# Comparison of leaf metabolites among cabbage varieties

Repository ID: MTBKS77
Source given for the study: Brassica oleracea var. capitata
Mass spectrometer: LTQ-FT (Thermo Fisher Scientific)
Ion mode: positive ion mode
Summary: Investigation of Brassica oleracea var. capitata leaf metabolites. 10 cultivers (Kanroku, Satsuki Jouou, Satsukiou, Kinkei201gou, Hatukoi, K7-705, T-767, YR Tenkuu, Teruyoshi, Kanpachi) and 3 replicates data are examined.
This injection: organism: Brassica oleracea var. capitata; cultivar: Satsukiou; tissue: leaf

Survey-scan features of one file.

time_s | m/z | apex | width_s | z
140 | 309.986 | 5.6e3 | 6 | -
140 | 308.009 | 4.1e3 | 17 | -
141 | 235.176 | 4.6e4 | 8 | 1
141 | 540.612 | 4.4e4 | 6 | 3
141 | 810.939 | 3.6e4 | 12 | -
141 | 641.271 | 3.0e4 | 8 | -
141 | 1360.761 | 2.9e4 | 6 | 2
141 | 311.992 | 2.9e4 | 6 | -
141 | 834.408 | 2.4e4 | 6 | 2
141 | 1114.554 | 2.4e4 | 6 | -
141 | 1126.690 | 2.3e4 | 28 | -
141 | 311.988 | 2.2e4 | 6 | -
141 | 610.306 | 1.9e4 | 6 | -
141 | 265.952 | 1.9e4 | 11 | -
141 | 312.998 | 1.8e4 | 11 | -
141 | 818.370 | 1.8e4 | 8 | -
141 | 1104.707 | 1.7e4 | 6 | -
141 | 812.406 | 1.6e4 | 11 | -
141 | 269.948 | 1.4e4 | 8 | -
141 | 376.029 | 1.2e4 | 6 | -
141 | 818.397 | 1.2e4 | 9 | -
141 | 267.946 | 1.1e4 | 6 | -
141 | 611.276 | 1.1e4 | 6 | -
141 | 265.949 | 1.1e4 | 6 | -
141 | 1080.220 | 9.9e3 | 10 | 3
141 | 829.391 | 9.6e3 | 7 | -
141 | 608.266 | 9.5e3 | 6 | -
141 | 381.035 | 9.4e3 | 6 | -
141 | 313.992 | 8.9e3 | 17 | -
141 | 1125.546 | 7.1e3 | 28 | -
141 | 1125.730 | 7.0e3 | 32 | -
141 | 380.038 | 7.0e3 | 11 | -
141 | 611.299 | 6.7e3 | 8 | -
141 | 311.977 | 6.5e3 | 8 | -
143 | 818.871 | 4.5e3 | 19 | -
143 | 1220.567 | 4.4e3 | 16 | -
144 | 1337.876 | 5.7e3 | 16 | -
154 | 306.980 | 4.0e3 | 39 | -
155 | 811.400 | 4.1e4 | 7 | -
155 | 1360.764 | 4.1e4 | 7 | 2
155 | 1101.633 | 2.4e4 | 20 | 1
155 | 1115.557 | 2.3e4 | 7 | -
155 | 834.409 | 2.3e4 | 7 | 2
155 | 609.230 | 1.8e4 | 8 | -
155 | 612.289 | 1.7e4 | 7 | -
155 | 1080.889 | 1.7e4 | 11 | -
155 | 269.948 | 1.7e4 | 7 | -
155 | 309.986 | 1.4e4 | 9 | -
155 | 570.827 | 1.4e4 | 16 | -
155 | 1101.772 | 1.2e4 | 11 | -
155 | 608.275 | 1.2e4 | 7 | -
155 | 657.266 | 1.1e4 | 9 | -
155 | 1101.559 | 9.2e3 | 9 | -
155 | 609.222 | 8.6e3 | 8 | -
155 | 308.977 | 8.5e3 | 7 | -
155 | 640.288 | 7.9e3 | 5 | -
155 | 1217.517 | 7.7e3 | 24 | -
155 | 812.379 | 6.1e3 | 7 | -
155 | 1119.695 | 5.5e3 | 18 | -
155 | 611.310 | 5.3e3 | 7 | -
155 | 1118.765 | 5.2e3 | 30 | -
155 | 1115.523 | 4.6e3 | 21 | -
155 | 821.391 | 4.6e3 | 9 | 2
155 | 1126.549 | 4.6e3 | 23 | -
160 | 844.459 | 4.4e3 | 135 | -
162 | 267.951 | 2.2e4 | 12 | -
162 | 610.273 | 1.4e4 | 13 | -
163 | 309.986 | 7.2e3 | 11 | -
163 | 829.891 | 6.0e3 | 18 | -
166 | 309.991 | 4.7e4 | 11 | 1
166 | 267.951 | 4.5e4 | 7 | -
166 | 818.915 | 3.9e4 | 9 | -
166 | 811.376 | 3.5e4 | 9 | -
166 | 834.408 | 2.3e4 | 7 | -
166 | 540.612 | 2.0e4 | 9 | 3
166 | 310.003 | 2.0e4 | 9 | -
166 | 818.398 | 1.4e4 | 11 | 2
166 | 1124.722 | 1.3e4 | 20 | -
166 | 378.030 | 1.2e4 | 14 | -
166 | 1335.872 | 1.0e4 | 290 | -
166 | 1102.619 | 1.0e4 | 11 | -
166 | 1118.653 | 6.3e3 | 11 | -
166 | 818.370 | 6.2e3 | 9 | -
175 | 265.954 | 4.7e4 | 18 | -
175 | 540.612 | 3.9e4 | 8 | -
175 | 1360.761 | 2.7e4 | 8 | -
175 | 810.340 | 1.9e4 | 8 | -
175 | 810.455 | 1.9e4 | 8 | 2
175 | 377.041 | 1.3e4 | 21 | -
175 | 313.991 | 9.4e3 | 13 | -
175 | 812.404 | 8.1e3 | 11 | -
175 | 829.390 | 7.0e3 | 36 | -
175 | 312.991 | 6.0e3 | 15 | -
175 | 1141.662 | 5.9e3 | 88 | -
175 | 381.036 | 5.0e3 | 16 | -
175 | 1124.537 | 5.0e3 | 24 | -
175 | 1126.045 | 4.5e3 | 13 | -
175 | 223.454 | 3.8e3 | 16 | -
184 | 269.948 | 8.1e3 | 14 | -
184 | 310.994 | 6.8e3 | 8 | -
184 | 811.343 | 5.6e3 | 22 | -
184 | 1080.221 | 5.0e3 | 24 | -
184 | 534.937 | 4.6e3 | 17 | -
184 | 812.923 | 4.4e3 | 14 | -
184 | 1139.587 | 4.1e3 | 17 | -
184 | 810.978 | 4.1e3 | 11 | -
189 | 311.988 | 6.6e3 | 25 | -
189 | 1102.616 | 5.2e3 | 13 | -
189 | 1123.052 | 4.5e3 | 35 | -
189 | 1125.617 | 4.4e3 | 31 | -
190 | 984.315 | 3.5e3 | 35 | -
198 | 311.001 | 4.6e4 | 18 | -
198 | 308.004 | 3.5e4 | 8 | -
198 | 267.951 | 3.0e4 | 8 | -
198 | 540.612 | 2.3e4 | 8 | 3
198 | 269.948 | 7.6e3 | 16 | -
198 | 811.341 | 6.2e3 | 8 | -
198 | 826.411 | 4.2e3 | 7 | -
198 | 1081.223 | 4.2e3 | 13 | -
198 | 223.456 | 3.7e3 | 30 | -
200 | 645.267 | 3.5e3 | 16 | -
211 | 310.002 | 3.7e4 | 8 | -
211 | 312.999 | 1.7e4 | 8 | -
211 | 810.839 | 1.4e4 | 10 | -
211 | 311.999 | 1.1e4 | 10 | -
211 | 309.985 | 8.1e3 | 11 | -
211 | 611.278 | 7.2e3 | 12 | -
211 | 810.479 | 5.5e3 | 12 | -
211 | 835.417 | 4.6e3 | 14 | -
212 | 1218.523 | 3.5e3 | 21 | -
214 | 1101.616 | 1.0e4 | 56 | -
214 | 236.182 | 9.6e3 | 13 | -
214 | 986.308 | 4.0e3 | 16 | -
216 | 1361.265 | 4.5e4 | 8 | -
216 | 810.438 | 3.6e4 | 12 | -
216 | 811.402 | 3.2e4 | 14 | -
216 | 380.032 | 2.8e4 | 9 | -
216 | 810.339 | 2.1e4 | 12 | 2
216 | 810.456 | 1.8e4 | 12 | 2
216 | 1362.768 | 1.5e4 | 11 | -
216 | 311.988 | 9.6e3 | 8 | -
216 | 1080.889 | 9.2e3 | 27 | -
216 | 1116.057 | 8.4e3 | 11 | -
216 | 541.280 | 8.0e3 | 12 | -
216 | 1233.550 | 6.6e3 | 14 | -
216 | 611.300 | 6.5e3 | 17 | -
216 | 308.978 | 6.1e3 | 14 | -
216 | 829.894 | 6.0e3 | 29 | -
216 | 818.369 | 6.0e3 | 11 | 2
216 | 1118.655 | 4.7e3 | 11 | -
216 | 1220.567 | 4.7e3 | 88 | -
216 | 1114.522 | 4.4e3 | 17 | -
227 | 236.184 | 4.5e4 | 10 | -
227 | 1495.827 | 6.8e3 | 24 | -
227 | 818.897 | 6.4e3 | 15 | -
227 | 642.275 | 5.9e3 | 9 | -
227 | 1102.618 | 5.8e3 | 14 | -
227 | 308.977 | 5.4e3 | 8 | -
227 | 1253.536 | 4.9e3 | 15 | -
227 | 1081.221 | 4.1e3 | 33 | -
229 | 609.238 | 4.2e4 | 8 | 1
229 | 1360.767 | 3.4e4 | 8 | 2
229 | 235.183 | 3.2e4 | 8 | -
229 | 312.998 | 2.6e4 | 8 | -
229 | 1115.058 | 2.6e4 | 8 | -
229 | 834.411 | 2.0e4 | 8 | 2
229 | 1123.719 | 1.7e4 | 20 | -
229 | 307.989 | 1.4e4 | 8 | -
229 | 541.282 | 1.3e4 | 11 | -
229 | 657.267 | 1.2e4 | 9 | -
229 | 313.992 | 1.2e4 | 8 | -
229 | 269.948 | 1.1e4 | 11 | -
229 | 829.392 | 1.0e4 | 9 | -
229 | 308.009 | 6.4e3 | 10 | -
229 | 235.185 | 5.8e3 | 15 | -
229 | 580.274 | 5.4e3 | 10 | -
229 | 1102.776 | 5.3e3 | 29 | -
229 | 1115.023 | 4.9e3 | 18 | 2
229 | 1102.560 | 3.7e3 | 14 | -
233 | 609.269 | 4.1e4 | 40 | -
233 | 1234.554 | 3.9e3 | 18 | -
236 | 379.038 | 6.3e3 | 20 | -
243 | 309.004 | 2.7e4 | 10 | -
243 | 312.998 | 9.9e3 | 11 | -
243 | 377.041 | 7.8e3 | 20 | -
243 | 307.989 | 5.8e3 | 18 | -
243 | 609.221 | 3.6e3 | 16 | -
251 | 236.184 | 2.9e4 | 33 | -
251 | 811.903 | 8.8e3 | 11 | -
251 | 313.991 | 5.2e3 | 24 | -
251 | 1080.219 | 3.7e3 | 46 | -
253 | 378.036 | 3.8e4 | 22 | -
253 | 1102.619 | 5.0e3 | 21 | -
259 | 311.998 | 5.3e3 | 14 | -
259 | 821.390 | 4.4e3 | 10 | -
269 | 1081.221 | 4.6e3 | 23 | -
277 | 1124.722 | 1.3e4 | 61 | -
279 | 269.948 | 7.3e3 | 54 | -
279 | 265.952 | 6.4e3 | 13 | -
279 | 818.398 | 5.8e3 | 16 | -
